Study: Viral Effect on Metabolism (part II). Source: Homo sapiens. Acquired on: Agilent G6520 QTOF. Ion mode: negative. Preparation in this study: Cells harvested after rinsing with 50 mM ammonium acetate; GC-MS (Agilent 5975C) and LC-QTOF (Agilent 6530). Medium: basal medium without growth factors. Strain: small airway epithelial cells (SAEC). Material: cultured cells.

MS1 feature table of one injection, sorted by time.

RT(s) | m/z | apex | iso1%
820 | 306.075 | 9.9e2 | -
821 | 497.274 | 1.3e3 | -
821 | 472.257 | 1.2e3 | -
821 | 624.400 | 1.2e3 | -
821 | 276.221 | 9.7e2 | -
822 | 607.383 | 3.1e3 | -
822 | 202.054 | 2.7e3 | -
822 | 192.070 | 1.4e3 | -
822 | 271.077 | 1.2e3 | -
823 | 60.994 | 1.9e3 | -
823 | 511.279 | 1.1e3 | -
823 | 565.323 | 9.6e2 | -
824 | 463.285 | 1.9e3 | -
824 | 180.991 | 1.3e3 | -
825 | 209.069 | 1.9e3 | -
825 | 244.906 | 1.7e3 | -
826 | 391.248 | 1.7e3 | -
826 | 380.976 | 1.6e3 | -
826 | 241.217 | 1.5e3 | -
826 | 156.944 | 1.1e3 | -
826 | 436.282 | 1.0e3 | -
827 | 488.961 | 2.0e3 | -
827 | 280.984 | 1.6e3 | -
827 | 194.941 | 1.4e3 | -
827 | 444.246 | 1.2e3 | -
827 | 180.953 | 1.2e3 | -
828 | 417.269 | 1.9e3 | -
828 | 499.281 | 1.0e3 | -
829 | 326.850 | 1.5e3 | -
829 | 365.237 | 1.3e3 | -
829 | 248.047 | 1.3e3 | -
829 | 406.246 | 1.2e3 | -
829 | 337.233 | 1.0e3 | -
830 | 222.887 | 1.2e3 | -
830 | 176.980 | 1.2e3 | -
830 | 502.247 | 1.0e3 | -
831 | 291.101 | 1.8e3 | -
831 | 591.336 | 1.7e3 | -
831 | 565.317 | 1.1e3 | -
831 | 255.023 | 1.1e3 | -
831 | 474.270 | 1.1e3 | -
832 | 435.285 | 2.5e3 | -
832 | 515.291 | 1.8e3 | -
832 | 342.827 | 1.2e3 | -
832 | 276.854 | 1.2e3 | -
833 | 462.280 | 1.1e3 | -
833 | 271.082 | 1.0e3 | -
833 | 430.243 | 9.6e2 | -
834 | 471.267 | 1.2e3 | -
834 | 276.122 | 1.1e3 | -
834 | 491.285 | 1.1e3 | -
834 | 215.036 | 1.1e3 | -
835 | 432.265 | 1.9e3 | -
835 | 516.288 | 1.2e3 | -
835 | 511.269 | 1.2e3 | -
835 | 210.916 | 1.2e3 | -
836 | 475.299 | 2.0e3 | -
836 | 463.278 | 1.8e3 | -
836 | 313.080 | 1.8e3 | -
836 | 262.075 | 1.5e3 | -
836 | 180.987 | 1.5e3 | -
836 | 140.941 | 1.0e3 | -
837 | 297.105 | 2.6e3 | -
837 | 313.078 | 1.4e3 | -
837 | 503.274 | 1.3e3 | -
837 | 445.274 | 1.2e3 | -
837 | 375.183 | 1.1e3 | -
837 | 444.241 | 1.0e3 | -
837 | 257.113 | 9.8e2 | -
838 | 472.255 | 1.4e3 | -
838 | 263.103 | 1.2e3 | -
838 | 192.068 | 1.1e3 | -
838 | 446.258 | 1.1e3 | -
840 | 260.881 | 1.8e3 | -
842 | 488.282 | 2.0e3 | -
842 | 145.097 | 1.6e3 | -
843 | 205.053 | 1.6e3 | -
843 | 471.262 | 1.5e3 | -
843 | 472.250 | 1.5e3 | -
843 | 445.283 | 1.4e3 | -
843 | 592.330 | 1.2e3 | -
843 | 274.103 | 1.2e3 | -
843 | 529.281 | 1.1e3 | -
843 | 516.294 | 1.1e3 | -
845 | 276.852 | 1.3e3 | -
845 | 497.274 | 1.1e3 | -
845 | 621.351 | 9.7e2 | -
846 | 663.353 | 1.3e3 | -
846 | 334.143 | 1.3e3 | -
846 | 339.033 | 1.3e3 | -
847 | 236.861 | 2.4e3 | -
847 | 304.169 | 1.7e3 | -
847 | 511.274 | 1.2e3 | -
847 | 446.256 | 1.1e3 | -
848 | 513.289 | 1.5e3 | -
848 | 490.289 | 1.3e3 | -
848 | 306.075 | 1.2e3 | -
848 | 637.346 | 1.2e3 | -
848 | 419.256 | 1.1e3 | -
849 | 514.300 | 2.4e3 | -
849 | 220.065 | 2.0e3 | -
849 | 472.256 | 1.5e3 | -
849 | 180.990 | 1.4e3 | -
849 | 192.070 | 1.3e3 | -
849 | 253.070 | 1.3e3 | -
849 | 474.272 | 1.2e3 | -
849 | 516.289 | 1.1e3 | -
849 | 337.230 | 1.0e3 | -
850 | 635.358 | 1.5e3 | -
850 | 271.018 | 1.5e3 | -
850 | 271.077 | 1.2e3 | -
850 | 462.283 | 1.1e3 | -
850 | 394.974 | 9.9e2 | -
851 | 404.232 | 1.1e3 | -
852 | 255.024 | 1.4e3 | -
852 | 334.144 | 1.3e3 | -
853 | 274.053 | 1.7e3 | -
853 | 289.116 | 1.5e3 | -
853 | 275.106 | 1.5e3 | -
853 | 533.262 | 1.2e3 | -
853 | 502.252 | 1.1e3 | -
853 | 194.938 | 1.1e3 | -
854 | 230.995 | 1.5e3 | -
854 | 325.023 | 1.4e3 | -
854 | 116.999 | 1.2e3 | -
854 | 503.287 | 1.1e3 | -
854 | 501.265 | 1.1e3 | -
855 | 263.038 | 2.5e3 | -
855 | 276.856 | 1.4e3 | -
855 | 477.324 | 1.3e3 | -
855 | 318.147 | 1.2e3 | -
855 | 662.373 | 1.1e3 | -
856 | 280.984 | 1.5e3 | -
856 | 156.945 | 1.3e3 | -
856 | 445.277 | 1.3e3 | -
857 | 194.941 | 1.3e3 | -
857 | 72.970 | 1.2e3 | -
858 | 180.991 | 1.4e3 | -
858 | 364.237 | 1.3e3 | -
858 | 446.252 | 1.1e3 | -
858 | 490.281 | 1.1e3 | -
858 | 430.247 | 1.0e3 | -
858 | 361.189 | 9.8e2 | -
859 | 473.284 | 2.9e3 | -
859 | 472.250 | 1.3e3 | -
859 | 444.242 | 1.2e3 | -
859 | 565.323 | 1.0e3 | -
859 | 603.349 | 1.0e3 | -
859 | 530.302 | 1.0e3 | -
860 | 460.304 | 1.7e3 | -
860 | 174.956 | 1.7e3 | -
860 | 375.181 | 1.2e3 | -
860 | 501.271 | 1.1e3 | -
861 | 271.023 | 1.7e3 | -
861 | 260.879 | 1.4e3 | -
861 | 253.217 | 1.2e3 | -
861 | 337.235 | 1.0e3 | -
862 | 419.256 | 1.1e3 | -
863 | 503.279 | 1.5e3 | -
863 | 263.107 | 1.2e3 | -
864 | 513.286 | 1.5e3 | -
864 | 210.915 | 1.3e3 | -
864 | 258.039 | 1.0e3 | -
865 | 194.939 | 1.3e3 | -
865 | 462.279 | 1.1e3 | -
865 | 485.249 | 9.8e2 | -
866 | 463.287 | 2.0e3 | -
866 | 472.258 | 1.6e3 | -
868 | 277.057 | 1.2e3 | -
868 | 490.294 | 1.2e3 | -
868 | 619.331 | 1.1e3 | -
868 | 531.286 | 1.0e3 | -
868 | 409.280 | 9.7e2 | -
869 | 196.994 | 1.8e3 | -
869 | 365.111 | 1.2e3 | -
869 | 565.316 | 1.1e3 | -
870 | 365.228 | 1.7e3 | -
870 | 248.050 | 1.1e3 | -
870 | 420.251 | 9.9e2 | -
871 | 418.254 | 1.4e3 | -
871 | 583.346 | 1.4e3 | -
871 | 474.268 | 1.1e3 | -
871 | 446.259 | 1.0e3 | -
871 | 318.262 | 1.0e3 | -
872 | 460.304 | 1.3e3 | -
873 | 61.989 | 1.7e3 | -
873 | 271.079 | 1.3e3 | -
873 | 502.249 | 1.1e3 | -
873 | 490.281 | 1.0e3 | -
873 | 516.293 | 9.8e2 | -
874 | 448.268 | 2.0e3 | -
874 | 444.246 | 1.3e3 | -
875 | 263.041 | 1.9e3 | -
875 | 662.369 | 1.2e3 | -
875 | 530.305 | 9.8e2 | -
876 | 180.991 | 1.0e3 | -
877 | 365.236 | 1.5e3 | -
878 | 280.985 | 1.4e3 | -
879 | 423.278 | 1.1e3 | -
881 | 368.012 | 2.4e3 | -
881 | 146.047 | 2.0e3 | -
881 | 372.022 | 1.7e3 | -
881 | 713.050 | 1.2e3 | -
881 | 727.025 | 1.0e3 | -
882 | 145.062 | 2.7e3 | -
882 | 242.079 | 2.3e3 | 23
882 | 167.045 | 1.8e3 | -
882 | 127.051 | 1.6e3 | -
882 | 1018.136 | 1.4e3 | 40
882 | 347.033 | 1.3e3 | -
882 | 410.049 | 1.2e3 | -
882 | 255.078 | 1.1e3 | -
882 | 304.056 | 9.9e2 | -
882 | 1024.143 | 9.6e2 | -
883 | 679.105 | 2.3e3 | -
883 | 197.055 | 2.1e3 | -
883 | 184.109 | 2.0e3 | -
883 | 1002.163 | 2.0e3 | 49
883 | 141.066 | 1.9e3 | -
883 | 181.061 | 1.7e3 | -
883 | 996.149 | 1.5e3 | -
883 | 964.206 | 1.5e3 | 45
883 | 638.139 | 1.4e3 | -
883 | 717.061 | 1.2e3 | -
883 | 379.091 | 1.0e3 | -
884 | 153.066 | 2.3e3 | -
884 | 179.046 | 2.3e3 | -
884 | 198.087 | 2.2e3 | -
884 | 185.058 | 1.5e3 | -
884 | 310.071 | 1.5e3 | -
884 | 199.075 | 1.4e3 | -
884 | 733.034 | 1.4e3 | -
884 | 216.098 | 1.1e3 | -
884 | 199.170 | 1.0e3 | -
885 | 613.158 | 2.8e3 | -
885 | 425.953 | 1.2e3 | -
886 | 155.083 | 2.3e3 | -
886 | 238.083 | 2.3e3 | -
886 | 331.060 | 1.1e3 | -
886 | 538.958 | 9.9e2 | -
887 | 171.081 | 1.1e3 | -
888 | 195.034 | 1.2e3 | -
889 | 388.982 | 1.3e3 | -
890 | 253.070 | 1.1e3 | -
891 | 488.962 | 1.4e3 | -
891 | 352.036 | 1.1e3 | -
892 | 280.982 | 1.2e3 | -
892 | 388.133 | 1.2e3 | -
893 | 280.986 | 1.8e3 | -
893 | 380.975 | 1.7e3 | -
893 | 210.917 | 1.1e3 | -
893 | 197.051 | 1.1e3 | -
894 | 488.283 | 1.6e3 | -
894 | 263.099 | 1.2e3 | -
895 | 241.218 | 1.4e3 | -
895 | 513.289 | 1.2e3 | -
895 | 430.972 | 1.0e3 | -
896 | 514.300 | 2.3e3 | -
896 | 515.291 | 1.8e3 | -
896 | 262.079 | 1.5e3 | -
896 | 663.347 | 1.5e3 | -
896 | 379.094 | 1.4e3 | -
896 | 446.251 | 1.1e3 | -
897 | 487.282 | 2.9e3 | -
897 | 325.019 | 2.0e3 | -
897 | 330.982 | 2.0e3 | -
897 | 192.070 | 1.5e3 | -
897 | 418.249 | 1.3e3 | -
897 | 230.996 | 1.1e3 | -
898 | 309.080 | 1.7e3 | -
898 | 347.211 | 1.5e3 | -
898 | 206.072 | 1.4e3 | -
898 | 472.255 | 1.3e3 | -
898 | 621.353 | 1.1e3 | -
899 | 220.065 | 1.7e3 | -
899 | 327.015 | 1.3e3 | -
899 | 516.286 | 1.0e3 | -
899 | 385.032 | 9.6e2 | -
900 | 202.058 | 2.6e3 | -
900 | 463.284 | 2.0e3 | -
900 | 365.234 | 1.4e3 | -
900 | 364.235 | 1.4e3 | -
900 | 156.948 | 1.0e3 | -
901 | 330.985 | 1.7e3 | -
901 | 318.259 | 1.2e3 | -
901 | 565.322 | 1.1e3 | -
902 | 445.276 | 1.3e3 | -
903 | 438.965 | 1.9e3 | -
903 | 274.055 | 1.9e3 | -
903 | 339.032 | 1.4e3 | -
903 | 471.259 | 1.3e3 | -
903 | 503.277 | 1.3e3 | -
903 | 423.275 | 1.2e3 | -
903 | 334.144 | 1.2e3 | -
903 | 501.267 | 1.1e3 | -
903 | 499.283 | 1.1e3 | -
903 | 444.250 | 1.0e3 | -
903 | 665.341 | 1.0e3 | -
903 | 312.986 | 9.7e2 | -
904 | 271.023 | 1.8e3 | -
905 | 417.269 | 1.6e3 | -
905 | 235.181 | 1.6e3 | -
906 | 255.024 | 1.5e3 | -
906 | 583.346 | 1.4e3 | -
907 | 497.276 | 1.0e3 | -
907 | 462.278 | 9.7e2 | -
908 | 388.969 | 2.0e3 | -
908 | 263.043 | 1.6e3 | -
908 | 513.284 | 1.1e3 | -
908 | 603.344 | 9.9e2 | -
909 | 258.921 | 1.8e3 | -
909 | 444.243 | 1.4e3 | -
909 | 592.327 | 1.2e3 | -
909 | 502.250 | 9.8e2 | -
910 | 489.278 | 2.8e3 | -
910 | 609.352 | 1.8e3 | 49
910 | 391.246 | 1.6e3 | -
910 | 517.284 | 1.3e3 | -
910 | 460.301 | 1.3e3 | -
910 | 318.146 | 1.1e3 | -
910 | 471.266 | 1.1e3 | -
910 | 361.185 | 9.6e2 | -
911 | 280.983 | 1.7e3 | -
911 | 365.231 | 1.7e3 | -
911 | 351.091 | 1.5e3 | -
911 | 275.107 | 1.4e3 | -
911 | 260.106 | 1.3e3 | -
911 | 446.260 | 1.1e3 | -
911 | 430.248 | 1.0e3 | -
912 | 338.084 | 2.1e3 | -
912 | 448.270 | 1.7e3 | -
912 | 445.282 | 1.3e3 | -
912 | 663.350 | 1.2e3 | -
913 | 271.018 | 1.5e3 | -
913 | 418.250 | 1.4e3 | -
913 | 338.972 | 1.2e3 | -
913 | 347.086 | 1.1e3 | -
913 | 176.979 | 1.0e3 | -
914 | 209.069 | 2.0e3 | -
914 | 156.951 | 1.6e3 | -
914 | 475.299 | 1.4e3 | -
914 | 337.229 | 1.1e3 | -
914 | 245.111 | 1.1e3 | -
914 | 192.903 | 9.6e2 | -
915 | 230.995 | 1.2e3 | -
915 | 406.246 | 1.0e3 | -
916 | 196.994 | 1.9e3 | -
916 | 261.125 | 1.3e3 | -
916 | 404.231 | 1.1e3 | -
917 | 275.105 | 1.7e3 | -
917 | 488.283 | 1.3e3 | -
917 | 415.277 | 1.1e3 | -
917 | 485.259 | 9.6e2 | -
918 | 291.100 | 1.8e3 | -
919 | 313.053 | 1.7e3 | -
919 | 288.975 | 1.1e3 | -
919 | 312.985 | 1.1e3 | -
920 | 366.988 | 2.0e3 | -
920 | 174.956 | 2.0e3 | -
920 | 236.864 | 9.9e2 | -
921 | 194.940 | 1.7e3 | -
921 | 339.032 | 1.4e3 | -
921 | 583.346 | 1.3e3 | -
921 | 271.080 | 1.2e3 | -
921 | 217.101 | 1.1e3 | -
921 | 225.073 | 9.8e2 | -
921 | 286.049 | 9.6e2 | -
922 | 133.000 | 1.3e3 | -
923 | 144.067 | 2.4e3 | -
923 | 205.064 | 1.6e3 | -
923 | 203.066 | 1.2e3 | -
923 | 178.984 | 1.0e3 | -
923 | 444.082 | 9.8e2 | -
924 | 128.035 | 2.2e3 | -
924 | 120.982 | 1.9e3 | -
924 | 170.046 | 1.6e3 | -
924 | 287.989 | 1.1e3 | -
925 | 130.993 | 2.8e3 | -
925 | 218.066 | 2.4e3 | -
925 | 96.970 | 2.3e3 | -
925 | 196.995 | 1.7e3 | -
925 | 180.992 | 1.4e3 | -
925 | 325.173 | 1.4e3 | -
925 | 272.002 | 1.1e3 | -
925 | 146.045 | 1.0e3 | -
925 | 375.182 | 1.0e3 | -
926 | 130.052 | 2.5e3 | -
926 | 421.062 | 1.5e3 | -
926 | 272.150 | 1.4e3 | -
926 | 211.055 | 1.3e3 | -
926 | 474.277 | 1.2e3 | -
926 | 291.098 | 1.2e3 | -
927 | 192.018 | 2.0e3 | -
927 | 156.946 | 1.5e3 | -
927 | 194.983 | 1.0e3 | -
928 | 263.043 | 1.5e3 | -
928 | 365.239 | 1.5e3 | -
928 | 192.069 | 1.3e3 | -
928 | 191.056 | 1.2e3 | -
929 | 262.077 | 1.2e3 | -
